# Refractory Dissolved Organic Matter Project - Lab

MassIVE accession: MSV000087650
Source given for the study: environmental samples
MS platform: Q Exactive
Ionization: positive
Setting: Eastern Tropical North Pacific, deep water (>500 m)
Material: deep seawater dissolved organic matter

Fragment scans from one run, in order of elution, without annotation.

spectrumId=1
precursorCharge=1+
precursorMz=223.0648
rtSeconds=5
mass/charge	rel_int [%]
53.0547	5
106.0311	6
116.9744	6
117.8397	6
119.0274	6
125.0999	5
147.8681	7
151.0756	7
177.0899	11
191.1790	6
195.0643	9
195.1156	11
207.0320	6
223.0623	100

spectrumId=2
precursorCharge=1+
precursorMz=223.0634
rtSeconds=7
mass/charge	rel_int [%]
56.9685	5
59.9035	6
67.8921	6
71.9948	5
108.0095	6
113.9029	6
127.1226	6
144.0941	6
150.8062	6
163.0752	6
181.1000	6
205.0494	6
207.0341	6
223.0615	100

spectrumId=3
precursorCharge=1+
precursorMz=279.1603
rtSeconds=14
mass/charge	rel_int [%]
104.9813	19
109.0637	15
126.0058	17
148.0238	16
149.0229	100
167.0337	47
168.9290	16
217.2096	19
219.1018	19
231.1461	20
233.1526	19
260.9811	27

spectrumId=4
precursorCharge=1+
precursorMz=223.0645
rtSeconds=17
mass/charge	rel_int [%]
87.8820	5
89.9143	6
92.0270	7
105.0525	6
127.8387	8
131.9438	6
147.0794	7
165.1016	6
177.0907	7
223.0619	100

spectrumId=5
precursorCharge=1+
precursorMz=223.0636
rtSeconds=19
mass/charge	rel_int [%]
81.9273	6
83.9055	5
117.9349	8
119.0414	6
125.8770	6
130.8480	7
131.0803	6
135.0808	5
149.0228	6
149.9818	6
159.1486	6
177.0911	14
177.1276	6
223.0628	100

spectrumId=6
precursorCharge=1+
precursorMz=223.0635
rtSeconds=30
mass/charge	rel_int [%]
55.9418	7
69.0785	7
88.0150	10
169.9839	7
170.8610	7
176.8730	6
177.0892	8
181.0475	8
189.8495	9
205.0846	13
205.1204	8
206.1035	10
207.0337	8
223.0613	100

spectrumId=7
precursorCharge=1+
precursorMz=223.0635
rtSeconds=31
mass/charge	rel_int [%]
66.9799	7
87.0417	6
87.9616	6
89.9805	8
123.8454	7
135.0432	7
140.0208	8
163.0753	13
177.0890	13
195.0648	13
205.0844	10
223.0617	100

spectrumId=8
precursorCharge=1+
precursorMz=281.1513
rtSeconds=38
mass/charge	rel_int [%]
245.1280	2
263.1386	9
281.1493	100

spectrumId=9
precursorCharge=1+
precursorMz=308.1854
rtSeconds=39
mass/charge	rel_int [%]
307.1307	1
307.1669	7
307.2049	2
308.1501	22
308.1850	100
308.2207	15

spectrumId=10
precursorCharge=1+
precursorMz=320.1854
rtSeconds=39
mass/charge	rel_int [%]
319.1321	2
319.1686	8
319.2050	6
320.1146	4
320.1505	49
320.1864	100
320.2224	31

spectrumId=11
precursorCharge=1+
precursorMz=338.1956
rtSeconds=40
mass/charge	rel_int [%]
337.1806	2
337.2206	1
338.1630	16
338.1978	100
338.2338	27

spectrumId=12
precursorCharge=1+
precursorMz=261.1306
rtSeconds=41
mass/charge	rel_int [%]
260.1270	4
260.1639	16
260.1989	1
261.0957	4
261.1302	100
261.1618	11
261.1922	9

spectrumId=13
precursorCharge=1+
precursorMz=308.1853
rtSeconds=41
mass/charge	rel_int [%]
276.1424	1
290.0987	1
290.1372	1
290.1800	1
308.1866	100

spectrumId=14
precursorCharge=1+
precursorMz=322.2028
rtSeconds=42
mass/charge	rel_int [%]
304.1212	1
304.1591	1
322.2023	100

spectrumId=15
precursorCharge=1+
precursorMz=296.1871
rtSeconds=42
mass/charge	rel_int [%]
116.0698	1
222.1476	1
250.1066	1
260.1115	1
264.1025	1
278.1194	2
278.1426	1
278.1734	1
296.1858	100

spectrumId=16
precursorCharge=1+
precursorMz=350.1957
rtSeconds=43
mass/charge	rel_int [%]
188.0902	1
286.1078	1
289.1174	1
290.1036	1
290.1381	1
304.0832	1
304.1181	1
318.1359	1
332.1148	2
332.1503	1
332.1859	1
333.1423	1
350.1956	100

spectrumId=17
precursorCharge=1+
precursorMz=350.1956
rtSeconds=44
mass/charge	rel_int [%]
304.1246	2
332.1182	2
332.1525	1
333.1061	1
350.1974	100

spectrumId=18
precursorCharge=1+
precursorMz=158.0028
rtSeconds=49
mass/charge	rel_int [%]
97.0072	18
106.9915	19
125.0021	100
130.0076	3
143.0127	2
148.0181	6
158.0024	8

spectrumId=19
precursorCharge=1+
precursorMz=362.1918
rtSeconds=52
mass/charge	rel_int [%]
152.0704	3
194.0806	6
195.0646	3
254.1015	4
286.1290	5
303.1545	13
304.1385	39
313.1372	3
327.1548	3
330.1654	5
344.1201	3
344.1838	9
345.1652	20
362.1960	100

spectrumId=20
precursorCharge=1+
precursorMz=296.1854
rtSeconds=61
mass/charge	rel_int [%]
232.0977	1
236.0913	1
250.1047	2
251.1033	1
260.0933	1
278.0655	1
278.1042	2
278.1393	2
278.1763	1
279.0997	1
279.1358	1
296.1872	100

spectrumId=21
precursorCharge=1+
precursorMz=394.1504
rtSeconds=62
mass/charge	rel_int [%]
321.1075	20
331.1281	26
333.1463	19
335.0862	18
335.1253	29
349.1031	39
349.1404	42
350.1260	19
359.0844	19
359.1240	34
363.1214	32
377.0952	56
377.1347	100
377.1737	21

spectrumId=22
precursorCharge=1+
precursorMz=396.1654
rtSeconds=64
mass/charge	rel_int [%]
319.0905	19
319.1281	22
323.1237	18
333.1071	43
335.1252	19
337.1043	17
337.1404	19
351.1192	62
351.1557	25
361.1029	47
361.1405	26
365.1365	20
379.1129	100
379.1516	65

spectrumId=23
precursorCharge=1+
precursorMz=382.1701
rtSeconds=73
mass/charge	rel_int [%]
305.1134	21
309.1098	22
319.0933	27
319.1294	27
323.1215	34
337.1076	42
337.1408	38
347.0884	21
347.1252	31
351.1176	29
365.0964	55
365.1353	100
365.1739	31
366.1211	24

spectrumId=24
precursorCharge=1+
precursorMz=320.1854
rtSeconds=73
mass/charge	rel_int [%]
88.0757	1
144.1022	2
258.1142	1
274.1114	2
275.1039	1
275.1421	1
276.1295	1
288.1455	1
292.1216	1
302.1037	2
302.1443	1
303.0992	2
303.1337	1
320.1873	100

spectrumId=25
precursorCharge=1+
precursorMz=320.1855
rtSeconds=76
mass/charge	rel_int [%]
144.1018	1
256.0988	1
261.0882	1
274.0754	1
274.1103	2
275.1058	1
276.1267	1
276.1622	1
292.1220	1
302.1090	2
302.1441	1
303.0993	2
303.1349	1
320.1877	100

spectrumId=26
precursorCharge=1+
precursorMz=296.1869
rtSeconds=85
mass/charge	rel_int [%]
152.0694	1
206.1156	1
232.0963	1
236.0910	1
250.1069	2
251.1023	1
260.0900	1
264.0837	2
268.1182	1
278.1002	3
278.1395	2
278.1745	1
279.0973	1
296.1848	100

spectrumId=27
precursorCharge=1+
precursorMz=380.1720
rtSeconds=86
mass/charge	rel_int [%]
303.0957	12
307.0939	9
307.1281	9
317.1118	28
318.0976	11
321.1078	21
335.1239	46
336.1074	14
345.1079	26
349.1030	17
363.0808	11
363.1194	100
363.1566	34
364.1043	12

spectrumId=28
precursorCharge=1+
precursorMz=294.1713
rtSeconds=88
mass/charge	rel_int [%]
212.0916	1
220.0956	1
234.0754	1
244.1172	3
248.0884	1
248.1282	1
249.1224	1
262.1279	4
266.1009	1
276.0850	3
276.1174	3
276.1461	2
277.1198	1
294.1692	100

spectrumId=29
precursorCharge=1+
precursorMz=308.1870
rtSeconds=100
mass/charge	rel_int [%]
246.1127	1
248.0892	1
258.1325	1
262.1041	2
262.1435	1
263.1028	1
264.1246	1
276.1446	3
280.1172	1
290.1038	3
290.1418	1
291.0986	1
291.1334	3
308.1852	100

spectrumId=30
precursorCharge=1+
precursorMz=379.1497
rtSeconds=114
mass/charge	rel_int [%]
315.1316	3
317.1501	3
319.0934	3
319.1292	4
333.1086	8
333.1456	6
334.1319	4
335.1232	3
343.1292	4
347.1252	4
361.1029	12
361.1411	20
362.1281	3
379.1523	100
